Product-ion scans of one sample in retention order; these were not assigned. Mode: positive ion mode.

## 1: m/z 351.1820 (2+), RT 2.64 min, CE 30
[86.0601,76] | [86.0964,50] | [129.1025,12] | [143.1178,100] | [189.1236,10] | [221.1281,9] | [232.1410,9] | [266.1295,75] | [266.6317,13] | [267.1339,83] | [286.6553,9] | [315.1557,17] | [361.1820,11] | [418.2043,52] | [419.2068,9] | [514.2274,12] | [531.2526,62] | [532.2568,14]

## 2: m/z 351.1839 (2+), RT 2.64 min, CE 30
[84.0807,10] | [86.0601,83] | [86.0964,58] | [129.1024,12] | [143.1179,100] | [171.1134,11] | [189.1235,10] | [221.1280,13] | [232.1407,13] | [266.1296,84] | [266.6306,20] | [267.1338,96] | [315.1553,21] | [361.1840,13] | [418.2042,64] | [419.2043,11] | [531.2525,69] | [532.2566,16]

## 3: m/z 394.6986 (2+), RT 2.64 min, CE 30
[86.0600,84] | [86.0963,40] | [129.1024,22] | [143.0821,8] | [143.1178,71] | [171.0766,6] | [171.1135,8] | [245.1236,14] | [309.6456,100] | [310.1472,27] | [311.1613,8] | [448.2141,16] | [489.2407,6] | [505.2364,68] | [506.2437,13] | [601.2581,5] | [618.2836,61] | [619.2841,14]

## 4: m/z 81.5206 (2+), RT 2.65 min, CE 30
[42.0339,20] | [49.4994,18] | [56.9648,43] | [58.5045,40] | [61.0072,32] | [62.9898,9] | [67.5099,39] | [70.0126,95] | [76.5154,9] | [79.0179,100] | [79.0539,7] | [81.5205,6] | [88.0231,15] | [91.9959,6] | [98.8307,6]

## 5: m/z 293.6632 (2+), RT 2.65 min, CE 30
[70.0651,100] | [71.0685,4] | [72.0808,28] | [84.0808,37] | [86.0600,7] | [86.0963,9] | [118.0864,6] | [120.0807,8] | [127.0863,4] | [129.1022,38] | [147.0763,4] | [186.1240,9] | [215.1391,10] | [235.1233,4] | [270.6610,4] | [297.1566,10] | [354.1752,6] | [372.1871,15]

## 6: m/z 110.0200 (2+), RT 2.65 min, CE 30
[68.9934,7] | [77.9987,100] | [78.5003,5] | [87.0040,94] | [87.5053,5] | [88.0042,5] | [89.5067,44] | [98.5119,28] | [99.5122,3] | [113.9636,33] | [131.9742,9]

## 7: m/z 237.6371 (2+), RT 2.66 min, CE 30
[70.0652,20] | [72.0807,17] | [84.0443,13] | [84.0809,14] | [86.0600,12] | [86.0964,100] | [102.0549,19] | [112.0870,12] | [129.1021,24] | [141.0659,19] | [159.0764,14] | [175.1192,14] | [220.1187,12] | [268.1416,19] | [286.1520,20] | [288.2038,38] | [304.1600,17] | [417.2471,16]

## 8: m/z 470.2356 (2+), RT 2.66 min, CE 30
[101.0711,14] | [129.1024,13] | [147.0766,43] | [169.0973,18] | [197.1035,15] | [214.1304,13] | [313.1567,17] | [315.1663,14] | [339.1664,12] | [361.6841,26] | [427.2397,22] | [455.2358,26] | [485.2337,14] | [597.3087,20] | [625.3034,100] | [626.3069,20] | [765.4001,46] | [793.4011,13]

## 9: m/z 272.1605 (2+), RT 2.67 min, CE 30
[70.0651,100] | [72.0808,20] | [75.0552,7] | [84.0808,7] | [86.0964,52] | [116.0706,15] | [127.0864,7] | [129.1023,13] | [143.1178,45] | [169.1334,79] | [173.0920,21] | [175.1066,10] | [197.1284,31] | [215.1391,14] | [244.1655,18] | [272.1610,23] | [301.1870,8] | [372.2233,12]

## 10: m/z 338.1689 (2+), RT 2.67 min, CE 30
[84.0443,92] | [86.0964,34] | [102.0549,100] | [130.0498,73] | [148.0604,72] | [241.0822,23] | [241.1288,12] | [258.1553,10] | [259.0916,11] | [269.1236,10] | [286.1509,61] | [371.2398,67] | [372.2426,9] | [399.2345,47] | [400.2389,9] | [500.2830,46] | [501.2856,10] | [528.2772,25]

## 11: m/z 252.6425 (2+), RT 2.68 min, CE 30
[60.0444,100] | [70.0288,16] | [70.0651,11] | [86.0964,28] | [110.0712,8] | [112.0870,7] | [120.0806,9] | [129.1023,7] | [136.0762,8] | [156.0769,6] | [175.1191,9] | [189.0875,9] | [235.1190,7] | [286.1511,14] | [288.2028,25] | [304.1617,29] | [399.2363,12] | [417.2452,30]

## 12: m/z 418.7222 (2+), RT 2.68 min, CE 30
[127.0866,100] | [141.1022,13] | [155.0814,86] | [169.0963,7] | [208.1074,12] | [226.1184,19] | [255.1448,8] | [277.6561,9] | [283.1402,10] | [312.1667,9] | [329.1925,16] | [554.3042,44] | [555.3085,9] | [594.3002,8] | [611.3267,81] | [612.3277,22] | [682.3633,98] | [683.3652,28]

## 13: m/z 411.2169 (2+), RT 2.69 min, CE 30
[86.0601,6] | [127.0865,89] | [128.0906,4] | [155.0814,32] | [171.0764,3] | [249.1452,4] | [312.1681,3] | [334.1790,3] | [396.1870,3] | [497.2830,9] | [554.3046,14] | [555.3102,3] | [650.3276,6] | [667.3522,100] | [668.3543,26]

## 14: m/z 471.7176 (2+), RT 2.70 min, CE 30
[101.0712,20] | [116.0708,15] | [127.0865,14] | [129.1023,31] | [147.0766,44] | [155.0819,14] | [171.0765,12] | [229.1548,14] | [244.1302,18] | [244.1662,18] | [363.1645,18] | [458.2013,18] | [570.2885,17] | [610.2572,23] | [628.2693,100] | [629.2792,23] | [768.3655,18] | [796.3610,14]

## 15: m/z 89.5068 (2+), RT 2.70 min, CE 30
[42.0338,16] | [44.0495,13] | [68.9935,7] | [77.9988,100] | [78.5008,4] | [82.9966,10] | [87.0040,87] | [87.5055,4] | [89.5067,8] | [98.5119,5] | [113.9637,52] | [131.9744,8]

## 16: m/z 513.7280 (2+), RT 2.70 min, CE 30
[143.0815,16] | [147.0759,10] | [155.0818,6] | [171.0764,37] | [226.1181,6] | [242.1141,8] | [260.1240,100] | [261.1278,9] | [268.1299,6] | [301.1134,5] | [339.1675,12] | [396.1875,6] | [454.1925,14] | [467.2281,8] | [528.2419,11] | [639.2721,18] | [640.2729,5] | [767.3345,5]

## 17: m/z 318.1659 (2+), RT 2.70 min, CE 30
[70.0650,6] | [72.0806,4] | [84.0444,3] | [86.0964,89] | [87.0998,3] | [90.0551,3] | [110.0713,4] | [129.1020,5] | [136.0758,4] | [143.1177,10] | [144.1212,4] | [157.1334,5] | [183.1129,13] | [187.0715,4] | [201.1232,100] | [205.0819,19] | [229.1179,22]

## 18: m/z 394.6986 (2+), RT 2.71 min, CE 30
[84.0809,18] | [86.0600,89] | [86.0964,50] | [129.1023,14] | [143.0811,11] | [143.1178,90] | [171.1121,11] | [245.1237,14] | [309.6458,100] | [310.1460,21] | [311.1606,8] | [334.7021,9] | [448.2146,19] | [505.2366,75] | [506.2386,13] | [601.2659,8] | [618.2841,65] | [619.2880,14]

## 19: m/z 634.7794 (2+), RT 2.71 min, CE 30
[143.0815,12] | [147.0761,7] | [171.0764,31] | [226.1190,7] | [242.1129,7] | [260.1241,100] | [261.1262,7] | [340.1607,4] | [357.1395,8] | [414.1631,4] | [431.1888,6] | [451.1938,14] | [468.2204,4] | [542.2212,15] | [543.2217,4] | [692.3073,4] | [709.3250,5] | [1009.4369,5]

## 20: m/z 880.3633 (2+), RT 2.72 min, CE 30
[171.0765,55] | [258.1084,80] | [300.1204,45] | [415.1461,32] | [626.7809,49] | [658.7803,100] | [659.2829,50] | [710.3553,48] | [774.3560,95] | [787.3299,49] | [787.8304,31] | [838.4135,66] | [902.4145,69] | [953.4408,57] | [1017.4390,69] | [1252.5574,67] | [1253.5393,30] | [1316.5558,66]

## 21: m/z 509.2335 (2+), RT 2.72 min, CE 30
[127.0503,7] | [129.1022,8] | [145.0614,8] | [171.1130,6] | [173.0558,14] | [294.6403,13] | [317.1083,8] | [425.1791,8] | [571.2515,5] | [586.2568,8] | [588.2741,63] | [589.2770,15] | [675.3076,23] | [714.3120,14] | [715.3151,6] | [732.3253,100] | [733.3284,21] | [845.4130,8]

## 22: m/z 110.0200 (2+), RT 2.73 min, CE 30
[68.9934,7] | [77.9987,100] | [78.5003,5] | [87.0040,91] | [87.5054,5] | [88.0042,5] | [89.5067,43] | [90.0081,3] | [98.5120,28] | [99.5123,3] | [113.9636,32] | [131.9742,9]

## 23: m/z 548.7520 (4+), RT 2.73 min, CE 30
[155.0814,37] | [171.0768,22] | [186.1232,20] | [299.1718,6] | [301.1502,8] | [314.6565,10] | [396.2239,9] | [531.2523,6] | [535.7645,6] | [593.2766,8] | [623.2856,11] | [623.6199,10] | [628.3047,100] | [629.3074,25] | [679.9710,7] | [813.4194,11] | [884.4529,7] | [886.4011,6]

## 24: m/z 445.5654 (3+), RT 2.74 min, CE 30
[147.0768,12] | [147.1124,12] | [155.0814,51] | [229.1188,19] | [231.0970,16] | [244.1655,30] | [245.1129,32] | [276.1175,22] | [301.1865,31] | [555.2888,42] | [555.7927,21] | [590.8073,100] | [591.3080,55] | [591.8123,14] | [639.3419,24] | [712.3375,11] | [852.4341,12] | [937.4463,22]

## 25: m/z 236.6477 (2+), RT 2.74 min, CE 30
[60.0445,12] | [70.0652,45] | [72.0808,12] | [84.0807,9] | [86.0964,75] | [87.0553,14] | [116.0708,6] | [120.0808,33] | [128.1073,5] | [129.1021,20] | [140.0824,5] | [173.1284,100] | [174.1316,7] | [175.1188,45] | [201.1232,7] | [255.1440,10] | [272.1717,71] | [273.1749,7]

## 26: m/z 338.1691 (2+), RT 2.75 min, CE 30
[72.0808,27] | [84.0444,100] | [84.0805,32] | [86.0964,83] | [102.0549,95] | [112.0869,11] | [129.1025,35] | [130.0500,69] | [148.0604,56] | [241.0817,25] | [241.1292,13] | [269.1242,14] | [286.1505,69] | [371.2402,59] | [372.2437,16] | [399.2352,38] | [500.2828,43] | [528.2764,19]

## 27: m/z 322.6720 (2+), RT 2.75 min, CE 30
[70.0652,20] | [72.0808,9] | [75.0553,7] | [84.0808,8] | [86.0600,61] | [86.0964,68] | [129.1025,9] | [143.1178,100] | [171.0765,8] | [171.1122,9] | [175.1186,23] | [237.6189,58] | [238.1208,15] | [361.1827,35] | [362.1842,8] | [457.2023,13] | [474.2301,56] | [475.2354,12]

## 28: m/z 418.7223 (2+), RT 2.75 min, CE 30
[127.0866,100] | [141.1020,10] | [155.0815,86] | [208.1079,7] | [226.1180,21] | [255.1445,10] | [277.6559,7] | [283.1391,8] | [312.1666,7] | [329.1935,20] | [390.2116,11] | [457.2513,7] | [554.3043,40] | [555.3093,10] | [611.3262,81] | [612.3270,23] | [682.3627,89] | [683.3649,27]

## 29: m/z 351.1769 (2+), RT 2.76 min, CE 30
[86.0601,38] | [86.0965,24] | [129.1021,5] | [143.1178,39] | [171.1131,6] | [189.1231,12] | [221.1284,8] | [266.1297,35] | [266.6307,8] | [267.1339,100] | [297.1446,11] | [315.1552,23] | [361.1822,5] | [418.2045,27] | [419.2048,5] | [514.2213,4] | [531.2524,24] | [532.2559,7]

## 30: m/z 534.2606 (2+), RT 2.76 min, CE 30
[127.0866,92] | [129.1022,52] | [155.0815,100] | [186.1236,30] | [191.0661,22] | [208.1089,16] | [217.0814,16] | [226.1187,37] | [245.0770,21] | [283.1404,21] | [354.2137,16] | [376.1821,15] | [411.2394,13] | [544.2723,18] | [601.2952,22] | [785.3779,29] | [842.4010,29] | [913.4355,20]

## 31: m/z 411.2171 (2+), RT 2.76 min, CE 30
[86.0601,6] | [127.0866,85] | [155.0815,30] | [171.0764,4] | [249.1448,3] | [268.1301,3] | [382.7057,4] | [396.1888,4] | [497.2834,9] | [554.3027,13] | [650.3271,5] | [667.3525,100] | [668.3555,28]

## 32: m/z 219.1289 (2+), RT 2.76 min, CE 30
[60.0444,3] | [70.0652,23] | [72.0806,3] | [86.0964,100] | [87.0999,4] | [110.0713,25] | [120.0809,12] | [156.0768,86] | [157.0806,4] | [157.1335,49] | [166.0614,6] | [185.1292,3] | [207.1247,3] | [235.1189,39] | [236.1209,3] | [253.1296,27] | [254.1326,3]

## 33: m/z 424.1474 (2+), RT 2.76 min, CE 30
[101.0710,26] | [102.0550,60] | [120.0808,71] | [129.0658,9] | [129.1022,7] | [130.0500,100] | [147.0764,59] | [165.1023,22] | [199.0712,7] | [241.0818,31] | [259.1089,16] | [276.1344,27] | [310.1019,13] | [328.1253,13] | [345.1555,26] | [421.1354,11] | [439.1501,11] | [474.1995,13]

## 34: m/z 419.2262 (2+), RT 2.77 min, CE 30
[127.0867,100] | [141.1022,9] | [155.0816,86] | [169.0612,9] | [208.1087,9] | [226.1185,21] | [255.1453,11] | [277.6561,10] | [283.1398,9] | [329.1932,26] | [440.2264,8] | [554.3052,34] | [555.2985,20] | [611.3262,57] | [612.3232,27] | [682.3636,67] | [683.3599,35] | [684.3644,8]

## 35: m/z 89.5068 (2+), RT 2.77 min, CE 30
[42.0338,16] | [44.0495,17] | [68.9934,7] | [77.9987,100] | [78.4999,4] | [82.9963,7] | [87.0040,84] | [87.5054,4] | [89.5067,7] | [98.5120,7] | [113.9637,52] | [131.9741,8]

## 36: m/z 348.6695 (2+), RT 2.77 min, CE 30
[84.0443,40] | [86.0601,15] | [86.0964,29] | [90.0550,84] | [101.0709,26] | [115.0866,11] | [127.0865,100] | [147.0764,75] | [148.0607,10] | [155.0815,69] | [171.0765,16] | [173.1282,34] | [201.1232,35] | [226.1183,15] | [268.1285,17] | [285.1560,12] | [325.1508,41] | [355.1613,13]

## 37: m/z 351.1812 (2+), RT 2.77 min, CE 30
[86.0601,67] | [86.0964,41] | [143.0814,7] | [143.1179,69] | [189.1226,10] | [221.1282,8] | [232.1403,6] | [266.1298,54] | [266.6308,16] | [267.1340,100] | [297.1454,10] | [315.1548,19] | [361.1832,8] | [418.2046,50] | [419.2070,8] | [514.2255,9] | [531.2520,44] | [532.2537,9]

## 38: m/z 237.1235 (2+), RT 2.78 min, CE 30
[70.0652,5] | [86.0601,10] | [86.0964,14] | [120.0808,100] | [129.1022,5] | [173.1286,10] | [175.1191,7] | [237.1232,4] | [272.1719,7] | [361.1812,4]

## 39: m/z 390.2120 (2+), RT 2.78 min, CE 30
[86.0965,13] | [127.0866,100] | [141.1022,14] | [155.0815,84] | [169.0969,9] | [208.1080,11] | [226.1188,20] | [249.1452,8] | [255.1452,15] | [312.1662,11] | [329.1926,10] | [400.2303,9] | [497.2831,45] | [498.2869,11] | [554.3046,74] | [555.3062,18] | [625.3418,86] | [626.3453,21]

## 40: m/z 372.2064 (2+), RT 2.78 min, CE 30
[84.0807,7] | [86.0600,7] | [86.0964,32] | [101.0709,59] | [129.0659,46] | [129.1021,12] | [143.0815,5] | [155.0815,10] | [200.1028,5] | [204.1343,13] | [228.0975,7] | [246.1081,5] | [261.1558,12] | [356.1927,7] | [374.2035,100] | [375.2055,14] | [544.3089,10] | [615.3457,8]

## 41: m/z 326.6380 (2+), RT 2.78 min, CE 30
[70.0288,17] | [70.0652,30] | [75.0553,15] | [84.0807,12] | [86.0964,100] | [110.0713,32] | [127.0502,34] | [145.0607,29] | [173.0557,26] | [178.0609,17] | [189.5927,15] | [195.0877,34] | [217.6111,27] | [218.1027,17] | [226.6161,50] | [263.1502,38] | [349.1265,13] | [367.1348,20]

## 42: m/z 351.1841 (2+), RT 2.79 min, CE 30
[86.0600,92] | [86.0964,63] | [130.0499,17] | [143.1179,100] | [147.0764,32] | [171.1127,10] | [177.1022,16] | [232.1403,9] | [266.1296,91] | [266.6308,22] | [267.1339,97] | [315.1551,19] | [361.1831,13] | [418.2045,67] | [419.2056,12] | [514.2262,15] | [531.2524,73] | [532.2547,14]

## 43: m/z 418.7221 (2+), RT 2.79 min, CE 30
[127.0866,100] | [141.1024,12] | [155.0815,82] | [208.1074,9] | [226.1181,17] | [255.1448,12] | [278.1497,9] | [329.1934,29] | [440.2235,9] | [458.2370,14] | [554.3040,17] | [555.2922,26] | [611.3267,30] | [612.3137,40] | [613.3171,9] | [682.3638,31] | [683.3516,53] | [684.3505,17]

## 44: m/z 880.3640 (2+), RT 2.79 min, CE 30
[171.0765,45] | [258.1084,57] | [300.1195,28] | [415.1459,32] | [626.7802,29] | [658.7806,56] | [659.2816,36] | [710.3575,56] | [774.3567,100] | [775.3622,27] | [787.3293,44] | [787.8326,32] | [838.4194,32] | [902.4149,43] | [1017.4384,30] | [1252.5563,60] | [1253.5472,25] | [1316.5610,51]

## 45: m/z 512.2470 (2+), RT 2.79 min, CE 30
[141.1021,9] | [155.0813,7] | [169.0964,14] | [171.0767,9] | [244.1290,35] | [268.1293,9] | [305.6511,14] | [315.1777,12] | [343.1719,27] | [390.6849,7] | [414.1981,15] | [495.2316,12] | [514.2435,11] | [610.2961,13] | [752.3690,30] | [753.3718,10] | [780.3637,100] | [781.3660,31]

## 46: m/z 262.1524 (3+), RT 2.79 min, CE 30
[84.0444,100] | [86.0964,89] | [102.0549,7] | [112.0869,24] | [141.0659,7] | [143.1179,24] | [175.1190,26] | [185.1032,18] | [234.6371,9] | [243.1507,49] | [243.6525,10] | [272.1713,10] | [299.6929,23] | [300.1945,10] | [328.2037,53] | [328.7046,18] | [329.1932,35] | [468.2673,13]

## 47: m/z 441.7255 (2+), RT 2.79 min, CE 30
[127.0868,18] | [141.1023,29] | [155.0814,20] | [169.0968,22] | [226.1167,12] | [242.1135,25] | [244.1290,18] | [343.1719,20] | [357.1436,16] | [369.6984,31] | [405.1649,14] | [413.2637,17] | [513.2776,46] | [570.2996,100] | [571.3009,22] | [641.3365,69] | [642.3407,18] | [738.3849,12]

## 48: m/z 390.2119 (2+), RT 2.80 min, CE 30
[127.0866,100] | [141.1022,13] | [155.0815,85] | [169.0972,9] | [208.1082,12] | [226.1188,19] | [249.1455,9] | [255.1449,14] | [283.1408,7] | [312.1666,11] | [329.1929,9] | [400.2301,10] | [497.2835,45] | [498.2862,11] | [554.3046,74] | [555.3075,21] | [625.3420,82] | [626.3448,30]

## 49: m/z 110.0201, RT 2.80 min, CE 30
[42.0338,13] | [68.9935,9] | [77.9988,100] | [82.9966,6] | [87.0040,85] | [88.0042,6]

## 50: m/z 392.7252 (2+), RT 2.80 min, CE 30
[84.0444,14] | [86.0964,42] | [102.0549,19] | [112.0870,15] | [115.0866,8] | [143.1178,8] | [175.1189,17] | [272.1715,7] | [328.2037,43] | [328.7044,11] | [329.1937,33] | [383.7199,26] | [384.2166,18] | [392.7250,100] | [468.2681,20] | [495.2676,10] | [628.3441,9] | [638.3755,12]

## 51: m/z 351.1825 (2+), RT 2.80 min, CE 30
[86.0601,82] | [86.0964,55] | [120.0806,10] | [130.0499,30] | [143.1178,100] | [147.0764,63] | [171.1131,13] | [177.1022,31] | [266.1297,81] | [266.6310,20] | [267.1340,52] | [315.1558,9] | [361.1826,10] | [418.2043,71] | [419.2073,10] | [514.2241,13] | [531.2518,74] | [532.2560,14]

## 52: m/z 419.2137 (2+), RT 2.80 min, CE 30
[127.0866,100] | [141.1019,13] | [155.0815,85] | [208.1082,13] | [226.1182,16] | [255.1457,12] | [278.1498,8] | [329.1929,28] | [440.2266,8] | [458.2381,14] | [554.3036,16] | [555.2899,27] | [611.3273,31] | [612.3147,39] | [613.3168,11] | [682.3628,33] | [683.3511,56] | [684.3534,12]

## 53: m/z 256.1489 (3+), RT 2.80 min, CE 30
[84.0444,91] | [86.0964,100] | [112.0869,26] | [141.0659,9] | [143.1177,19] | [169.0613,8] | [175.1191,26] | [185.1034,17] | [234.6380,10] | [243.1509,33] | [243.6520,7] | [272.1707,9] | [299.6931,12] | [300.1943,7] | [328.2034,33] | [328.7054,11] | [329.1934,31] | [468.2690,11]

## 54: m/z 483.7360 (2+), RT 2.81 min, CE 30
[116.0704,9] | [155.0819,9] | [171.0762,9] | [187.1077,100] | [315.1781,13] | [343.1727,27] | [357.1771,17] | [381.6811,15] | [454.2307,22] | [485.2472,11] | [495.2313,14] | [513.2419,87] | [514.2458,16] | [610.2947,14] | [752.3693,41] | [753.3722,13] | [780.3638,61] | [781.3655,20]

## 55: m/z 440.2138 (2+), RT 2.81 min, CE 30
[110.0713,55] | [127.0866,24] | [143.1179,100] | [171.1129,45] | [199.1077,22] | [217.1183,98] | [267.1088,37] | [304.6369,22] | [346.1552,22] | [355.1612,68] | [355.6629,22] | [356.1453,29] | [396.1509,27] | [424.1462,29] | [465.2088,46] | [493.2044,61] | [612.2589,26] | [709.3167,31]

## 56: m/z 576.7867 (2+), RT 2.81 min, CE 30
[127.0867,15] | [155.0817,11] | [198.1240,10] | [226.1186,53] | [242.1134,11] | [244.1651,19] | [259.1402,20] | [283.1408,15] | [414.2350,100] | [415.2380,14] | [496.2458,16] | [504.7596,18] | [542.2939,12] | [726.3785,56] | [727.3826,15] | [783.3994,98] | [784.4008,28] | [894.4330,24]

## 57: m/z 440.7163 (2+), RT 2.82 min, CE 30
[110.0714,56] | [143.1179,100] | [171.1128,46] | [199.1078,22] | [217.1183,92] | [227.1023,16] | [267.1084,32] | [304.6381,19] | [354.1779,15] | [355.1613,51] | [355.6624,16] | [356.1451,25] | [396.1515,25] | [424.1449,30] | [465.2091,43] | [493.2039,54] | [612.2615,26] | [709.3174,26]

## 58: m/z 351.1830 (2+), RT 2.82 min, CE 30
[86.0601,86] | [86.0964,56] | [130.0499,9] | [143.1179,100] | [147.0764,20] | [171.0760,8] | [171.1130,11] | [177.1021,10] | [232.1406,9] | [266.1297,80] | [266.6311,23] | [267.1339,18] | [361.1824,10] | [418.2046,62] | [419.2080,14] | [514.2259,12] | [531.2520,70] | [532.2554,18]

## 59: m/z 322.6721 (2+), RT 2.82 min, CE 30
[70.0652,7] | [86.0601,61] | [86.0965,56] | [143.0809,5] | [143.1180,100] | [144.1215,7] | [171.0760,8] | [171.1127,9] | [175.1190,21] | [237.6190,62] | [238.1204,14] | [300.1193,5] | [304.1624,8] | [361.1830,42] | [362.1860,7] | [457.2033,13] | [474.2308,58] | [475.2329,13]

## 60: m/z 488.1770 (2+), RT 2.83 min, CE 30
[102.0550,30] | [120.0808,58] | [129.0659,25] | [129.1023,16] | [130.0500,100] | [147.0764,91] | [165.1022,17] | [240.0979,18] | [241.0817,49] | [258.1073,16] | [259.1082,18] | [270.1154,16] | [276.1342,30] | [310.1021,16] | [328.1222,18] | [345.1543,24] | [439.1502,14] | [474.1982,17]

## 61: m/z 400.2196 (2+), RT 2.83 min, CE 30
[86.0601,5] | [86.0964,8] | [101.0709,7] | [127.0866,40] | [129.0657,6] | [129.1022,9] | [130.0499,5] | [147.0765,6] | [155.0815,100] | [169.1336,6] | [197.1283,6] | [226.1549,22] | [236.1395,5] | [254.1498,25] | [311.1718,7] | [343.1986,6] | [400.2237,14] | [431.2255,11]

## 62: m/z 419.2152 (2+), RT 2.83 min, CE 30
[127.0866,100] | [141.1021,11] | [155.0815,91] | [169.0971,10] | [208.1080,12] | [226.1187,16] | [255.1451,9] | [283.1395,8] | [312.1666,9] | [329.1931,25] | [554.3044,21] | [555.2922,29] | [611.3262,33] | [612.3121,51] | [613.3174,14] | [682.3619,32] | [683.3502,67] | [684.3522,16]

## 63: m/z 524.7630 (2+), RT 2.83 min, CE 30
[127.0866,97] | [129.1023,10] | [155.0815,48] | [171.0766,6] | [226.1186,7] | [341.2184,32] | [358.1716,6] | [447.7271,6] | [539.2938,6] | [583.2809,7] | [653.3363,12] | [724.3738,7] | [767.3720,9] | [781.3955,16] | [782.3974,6] | [824.3916,10] | [894.4429,100] | [895.4430,45]

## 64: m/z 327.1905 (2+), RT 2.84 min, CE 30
[70.0652,83] | [72.0808,100] | [86.0964,10] | [127.0867,21] | [129.1024,12] | [141.1023,14] | [155.0814,13] | [157.0969,11] | [249.1452,47] | [249.6462,12] | [255.1452,7] | [312.1666,8] | [329.1932,33] | [400.2305,75] | [401.2332,13] | [497.2830,23] | [554.3046,53] | [555.3076,14]

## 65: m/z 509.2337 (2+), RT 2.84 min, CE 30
[127.0504,7] | [173.0557,27] | [183.1125,12] | [201.1234,21] | [240.1340,9] | [258.1449,39] | [345.1872,9] | [442.2053,14] | [471.2333,8] | [489.2418,19] | [586.2581,33] | [587.2591,7] | [588.2736,43] | [589.2775,10] | [675.3076,16] | [714.3190,11] | [732.3271,100] | [733.3307,29]

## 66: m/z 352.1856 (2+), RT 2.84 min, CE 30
[86.0601,98] | [86.0965,63] | [87.0633,13] | [87.0998,12] | [143.1179,100] | [144.1216,30] | [171.1127,10] | [266.1296,31] | [266.6310,86] | [267.1321,18] | [361.1830,8] | [418.2047,42] | [419.2074,53] | [420.2087,9] | [515.2283,13] | [531.2526,30] | [532.2549,66] | [533.2557,14]

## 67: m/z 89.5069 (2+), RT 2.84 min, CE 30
[42.0338,14] | [44.0495,23] | [68.9936,7] | [77.9988,100] | [78.4998,5] | [82.9966,8] | [87.0041,77] | [87.5053,4] | [89.5068,8] | [98.5121,4] | [113.9637,41] | [131.9742,8]

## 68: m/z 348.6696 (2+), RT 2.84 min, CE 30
[84.0444,43] | [84.0806,14] | [86.0602,23] | [86.0964,54] | [90.0550,89] | [101.0710,32] | [127.0866,100] | [129.1023,14] | [147.0764,68] | [155.0816,60] | [171.0766,15] | [173.1288,20] | [201.1234,42] | [226.1191,19] | [268.1290,18] | [325.1505,41] | [355.1608,16] | [439.2311,13]

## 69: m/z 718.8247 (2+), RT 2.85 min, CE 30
[169.0970,26] | [171.0765,32] | [244.1290,84] | [414.1980,56] | [448.1990,40] | [511.2505,100] | [533.2338,32] | [628.2689,48] | [654.7927,29] | [681.3203,41] | [728.3318,26] | [756.3273,43] | [798.3375,41] | [895.3909,30] | [926.3956,39] | [1023.4569,28] | [1065.4606,36] | [1193.5161,33]

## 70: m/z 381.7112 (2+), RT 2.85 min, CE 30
[84.0444,5] | [84.0808,8] | [86.0964,9] | [101.0707,4] | [119.0494,4] | [129.1022,42] | [136.0757,100] | [137.0793,6] | [147.0441,11] | [156.0765,4] | [181.0970,17] | [215.1389,24] | [239.1142,4] | [239.1501,14] | [240.1332,11] | [297.1452,7] | [343.2349,5] | [582.3252,4]

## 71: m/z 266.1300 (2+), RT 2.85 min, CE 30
[68.0495,14] | [70.0651,4] | [72.0808,3] | [86.0600,100] | [86.0964,9] | [87.0634,3] | [129.1022,3] | [143.0815,6] | [187.0713,4] | [215.1139,8] | [232.1406,6] | [266.1297,8] | [343.1730,3] | [361.1829,9] | [383.1671,4] | [418.2043,48] | [419.2068,8]

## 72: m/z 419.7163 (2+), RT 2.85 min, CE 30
[115.0866,12] | [127.0866,100] | [141.1022,11] | [155.0815,83] | [175.1190,10] | [226.1186,24] | [255.1449,17] | [272.1717,10] | [278.1503,12] | [329.1934,44] | [330.1959,16] | [458.2401,18] | [555.2922,43] | [556.2915,13] | [612.3112,61] | [613.3132,19] | [683.3485,73] | [684.3511,28]

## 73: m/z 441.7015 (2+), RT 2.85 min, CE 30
[101.0710,39] | [102.0552,12] | [127.0867,45] | [129.1026,16] | [141.0659,20] | [155.0816,52] | [159.0765,31] | [187.0716,28] | [189.0871,100] | [226.1189,13] | [266.1143,16] | [286.1399,64] | [337.1515,16] | [343.1690,28] | [357.1458,14] | [394.1718,26] | [451.1955,14] | [611.2928,15]

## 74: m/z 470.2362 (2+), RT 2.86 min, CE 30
[101.0710,20] | [127.0866,42] | [147.0765,71] | [155.0815,47] | [171.0767,27] | [173.0921,42] | [197.1036,39] | [214.1302,27] | [226.1180,19] | [244.1291,32] | [260.1242,30] | [361.6835,34] | [597.3131,21] | [625.3049,100] | [626.3070,27] | [765.3997,68] | [766.4041,20] | [793.3981,23]

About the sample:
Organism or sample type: Lacticaseibacillus casei
Acquired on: Thermo Orbitrap Exploris 120
Treatment: hydrogen peroxide oxidative stress
Material: bacterial cells
Medium: MRS
Genotype: evolved strain
Dose: 1.5 mM
Time: 2 hours
Method: positive ion mode, reversed phase
Project: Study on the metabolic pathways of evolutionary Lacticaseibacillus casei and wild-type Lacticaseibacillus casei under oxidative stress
